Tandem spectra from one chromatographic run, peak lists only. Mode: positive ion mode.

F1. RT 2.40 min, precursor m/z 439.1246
{"peaks": {"130.019": 23,"147.053": 100,"230.131": 4,"293.127": 30,"355.330": 9,"379.236": 17,"396.250": 24,"407.089": 7,"421.252": 13,"430.431": 5}}

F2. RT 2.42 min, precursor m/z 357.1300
{"peaks": {"264.055": 14,"281.154": 3,"282.066": 94,"322.081": 73,"340.028": 100,"348.802": 6}}

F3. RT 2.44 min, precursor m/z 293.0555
{"peaks": {"196.991": 39,"215.009": 100,"243.009": 15,"260.989": 95,"275.009": 52}}

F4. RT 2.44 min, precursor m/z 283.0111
{"peaks": {"89.030": 52,"133.067": 82,"150.092": 9,"151.191": 5,"177.132": 100,"195.163": 18,"215.096": 5,"221.170": 9,"239.161": 12,"265.261": 21}}

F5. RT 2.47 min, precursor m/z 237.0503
{"peaks": {"104.136": 5,"119.011": 27,"131.165": 3,"167.129": 4,"179.125": 4,"204.988": 100,"219.164": 25,"220.020": 5}}

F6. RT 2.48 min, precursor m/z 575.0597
{"peaks": {"282.978": 96,"315.028": 100,"410.913": 5,"492.980": 19}}

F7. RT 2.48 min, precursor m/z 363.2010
{"peaks": {"113.059": 5,"114.063": 4,"186.085": 4,"207.063": 20,"208.067": 38,"215.077": 25,"265.105": 16,"266.109": 100,"283.136": 7,"303.160": 4}}

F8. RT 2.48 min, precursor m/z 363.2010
{"peaks": {"193.063": 84,"207.095": 45,"208.114": 55,"215.053": 29,"265.096": 59,"266.053": 100,"281.112": 31,"283.267": 17,"303.166": 18,"345.358": 17}}

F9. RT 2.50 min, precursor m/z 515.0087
{"peaks": {"104.992": 32,"186.996": 100,"268.999": 48}}

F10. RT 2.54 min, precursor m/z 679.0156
{"peaks": {"104.992": 11,"186.996": 49,"268.999": 100}}

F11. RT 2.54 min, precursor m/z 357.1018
{"peaks": {"127.039": 24,"167.071": 11,"184.097": 50,"185.081": 21,"188.986": 4,"193.095": 47,"206.012": 8,"224.023": 19,"264.054": 100,"282.064": 9}}

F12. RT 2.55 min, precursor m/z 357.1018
{"peaks": {"193.116": 40,"264.079": 14,"282.033": 84,"297.086": 8,"322.112": 62,"340.045": 100}}

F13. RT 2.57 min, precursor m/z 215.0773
{"peaks": {"97.063": 14,"101.074": 27,"119.042": 100,"137.079": 6,"165.095": 15,"197.172": 11}}

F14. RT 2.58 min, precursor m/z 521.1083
{"peaks": {"268.981": 4,"349.286": 4,"350.993": 100,"439.018": 8,"461.033": 44,"503.324": 13,"504.328": 27}}

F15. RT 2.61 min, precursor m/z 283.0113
{"peaks": {"89.120": 69,"133.154": 99,"177.164": 100,"195.162": 39,"201.028": 12,"209.066": 10,"215.148": 24,"239.273": 9,"250.903": 32,"265.176": 35}}

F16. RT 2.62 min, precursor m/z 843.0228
{"peaks": {"514.983": 17,"596.966": 5,"678.977": 100,"760.977": 38}}

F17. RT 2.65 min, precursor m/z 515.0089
{"peaks": {"104.992": 33,"186.996": 100,"268.999": 46}}

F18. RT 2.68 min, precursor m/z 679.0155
{"peaks": {"104.992": 11,"186.996": 47,"268.999": 100}}

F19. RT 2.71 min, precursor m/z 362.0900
{"peaks": {"207.051": 54,"265.082": 100,"282.099": 14,"362.095": 53}}

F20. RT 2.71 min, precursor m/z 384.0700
{"peaks": {"123.862": 6,"283.099": 35,"305.111": 100}}

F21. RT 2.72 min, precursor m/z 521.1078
{"peaks": {"104.992": 38,"176.810": 5,"186.996": 100,"193.094": 7,"215.077": 20,"269.000": 42,"299.038": 16,"357.146": 12,"408.927": 6,"489.249": 8}}

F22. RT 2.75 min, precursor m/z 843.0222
{"peaks": {"514.983": 16,"597.044": 4,"678.987": 100,"761.005": 41}}

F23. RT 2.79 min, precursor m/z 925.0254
{"peaks": {"597.003": 7,"679.086": 6,"760.991": 100,"842.192": 7,"843.080": 77}}

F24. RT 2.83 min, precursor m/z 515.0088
{"peaks": {"104.992": 35,"186.996": 100,"268.999": 47}}

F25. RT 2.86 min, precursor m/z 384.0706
{"peaks": {"123.936": 4,"283.117": 33,"305.102": 100}}

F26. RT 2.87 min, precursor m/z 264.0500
{"peaks": {"95.058": 13,"124.081": 8,"149.045": 11,"167.071": 11,"184.096": 100,"204.018": 12,"205.979": 12,"245.988": 5}}

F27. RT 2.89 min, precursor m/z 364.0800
{"peaks": {"113.060": 11,"114.063": 4,"185.081": 4,"207.063": 50,"208.066": 41,"209.068": 8,"265.105": 66,"266.109": 100,"267.110": 19,"283.135": 6}}

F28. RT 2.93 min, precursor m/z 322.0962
{"peaks": {"99.073": 6,"127.023": 21,"138.026": 7,"157.077": 8,"167.072": 6,"185.082": 100,"264.053": 7,"304.042": 20}}

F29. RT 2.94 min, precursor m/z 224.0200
{"peaks": {"57.001": 7,"60.042": 14,"84.068": 6,"85.037": 36,"126.011": 61,"144.044": 82,"177.993": 20,"205.165": 11,"206.022": 100,"207.079": 7}}

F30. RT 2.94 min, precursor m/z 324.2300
{"peaks": {"185.092": 17,"187.049": 5,"249.198": 100,"306.072": 10}}

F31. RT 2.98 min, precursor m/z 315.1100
{"peaks": {"118.987": 17,"164.921": 9,"183.064": 13,"187.112": 29,"219.040": 37,"237.052": 9,"255.159": 37,"269.190": 10,"269.296": 23,"283.011": 100}}

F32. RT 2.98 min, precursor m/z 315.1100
{"peaks": {"183.156": 11,"187.162": 37,"209.166": 9,"255.175": 33,"257.321": 9,"269.270": 41,"273.167": 9,"279.189": 16,"283.108": 55,"297.147": 100}}

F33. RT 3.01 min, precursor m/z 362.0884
{"peaks": {"207.043": 55,"265.094": 100,"266.190": 5,"282.167": 15}}

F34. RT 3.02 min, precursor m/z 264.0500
{"peaks": {"95.038": 12,"124.063": 9,"149.073": 11,"167.017": 13,"184.078": 100,"204.059": 13,"205.992": 12,"246.050": 7}}

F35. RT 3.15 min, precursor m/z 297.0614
{"peaks": {"169.181": 3,"209.080": 12,"233.254": 4,"237.213": 7,"239.164": 5,"251.198": 11,"261.319": 4,"265.187": 3,"279.225": 49,"297.057": 100}}

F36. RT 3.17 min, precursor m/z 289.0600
{"peaks": {"245.048": 4,"246.052": 20,"247.045": 100,"289.056": 68}}

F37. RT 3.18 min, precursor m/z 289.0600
{"peaks": {"106.137": 3,"157.154": 8,"229.204": 5,"246.041": 16,"247.050": 100,"248.121": 5,"253.275": 4,"271.194": 14,"272.256": 4}}

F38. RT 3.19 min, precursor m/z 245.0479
{"peaks": {"161.089": 11,"185.197": 17,"189.100": 22,"199.207": 15,"201.069": 15,"203.162": 22,"209.089": 15,"217.165": 22,"227.200": 100,"228.161": 18}}

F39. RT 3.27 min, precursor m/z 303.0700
{"peaks": {"259.064": 5,"260.067": 29,"261.061": 100,"303.071": 62}}

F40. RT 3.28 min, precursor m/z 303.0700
{"peaks": {"143.163": 3,"145.028": 4,"260.095": 15,"261.067": 100,"270.301": 3,"271.286": 4,"275.174": 4,"285.262": 22,"286.209": 5}}

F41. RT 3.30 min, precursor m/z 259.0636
{"peaks": {"145.098": 8,"189.095": 8,"199.160": 13,"213.143": 9,"217.036": 16,"223.237": 12,"231.206": 14,"240.973": 100,"242.047": 24,"243.053": 8}}

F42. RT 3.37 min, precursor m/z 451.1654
{"peaks": {"331.120": 4,"387.179": 51,"395.095": 100,"433.150": 44}}

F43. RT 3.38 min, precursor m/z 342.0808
{"peaks": {"209.178": 9,"323.180": 10,"324.172": 100,"325.164": 7}}

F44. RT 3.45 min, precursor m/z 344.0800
{"peaks": {"205.034": 4,"273.059": 2,"325.074": 23,"326.067": 46,"344.078": 100}}

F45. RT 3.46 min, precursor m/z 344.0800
{"peaks": {"183.139": 2,"255.072": 2,"284.277": 2,"298.169": 2,"299.186": 3,"309.105": 2,"325.254": 7,"326.088": 14,"327.133": 28,"344.084": 100}}

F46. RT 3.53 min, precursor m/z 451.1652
{"peaks": {"331.101": 4,"387.139": 53,"395.035": 100,"433.112": 46}}

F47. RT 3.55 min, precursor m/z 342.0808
{"peaks": {"210.170": 17,"253.178": 13,"254.146": 13,"282.238": 17,"296.174": 18,"298.182": 19,"306.293": 17,"314.203": 30,"324.177": 100,"325.180": 72}}

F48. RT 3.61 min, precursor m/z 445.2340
{"peaks": {"253.213": 11,"271.242": 13,"313.251": 16,"385.086": 34,"387.170": 13,"409.189": 13,"427.284": 66,"428.310": 100,"429.144": 55,"436.940": 15}}

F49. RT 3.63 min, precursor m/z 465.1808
{"peaks": {"331.179": 4,"377.108": 3,"387.178": 60,"409.115": 51,"433.170": 100}}

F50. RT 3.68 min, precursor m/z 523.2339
{"peaks": {"110.020": 22,"209.076": 30,"276.024": 22,"317.727": 21,"356.700": 26,"360.326": 21,"455.743": 22,"465.183": 59,"504.614": 25,"523.240": 100}}

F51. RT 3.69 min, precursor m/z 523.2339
{"peaks": {"393.169": 9,"435.311": 8,"463.215": 28,"465.185": 100,"478.672": 9,"479.413": 6,"491.260": 6,"504.402": 8,"505.306": 35,"506.389": 6}}

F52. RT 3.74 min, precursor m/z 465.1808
{"peaks": {"331.142": 4,"387.149": 65,"409.101": 40,"433.136": 100}}

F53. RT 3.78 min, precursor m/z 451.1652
{"peaks": {"331.079": 5,"387.141": 53,"395.056": 100,"433.115": 47,"451.171": 7}}

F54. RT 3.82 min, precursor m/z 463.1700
{"peaks": {"275.009": 18,"351.040": 21,"407.103": 100,"463.166": 36}}

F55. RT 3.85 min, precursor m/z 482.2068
{"peaks": {"133.086": 20,"195.041": 35,"197.058": 46,"230.095": 99,"286.158": 35,"386.210": 100,"387.195": 23,"404.222": 20,"425.110": 25,"464.168": 28}}

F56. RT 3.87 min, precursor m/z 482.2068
{"peaks": {"404.164": 6,"409.169": 4,"422.352": 4,"423.230": 4,"425.125": 4,"426.201": 4,"447.157": 4,"450.128": 4,"464.236": 17,"465.186": 100}}

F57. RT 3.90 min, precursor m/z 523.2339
{"peaks": {"351.181": 4,"463.148": 13,"465.112": 100,"493.586": 4,"504.698": 5,"505.397": 14,"506.224": 5,"514.693": 12}}

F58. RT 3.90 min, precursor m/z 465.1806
{"peaks": {"331.121": 4,"387.161": 68,"409.071": 36,"433.111": 100}}

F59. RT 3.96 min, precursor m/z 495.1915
{"peaks": {"369.182": 15,"439.124": 100,"495.189": 31}}

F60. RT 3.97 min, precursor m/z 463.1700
{"peaks": {"275.009": 17,"351.040": 22,"407.103": 100,"463.168": 52}}

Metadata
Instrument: LTQ Velos ETD
Sample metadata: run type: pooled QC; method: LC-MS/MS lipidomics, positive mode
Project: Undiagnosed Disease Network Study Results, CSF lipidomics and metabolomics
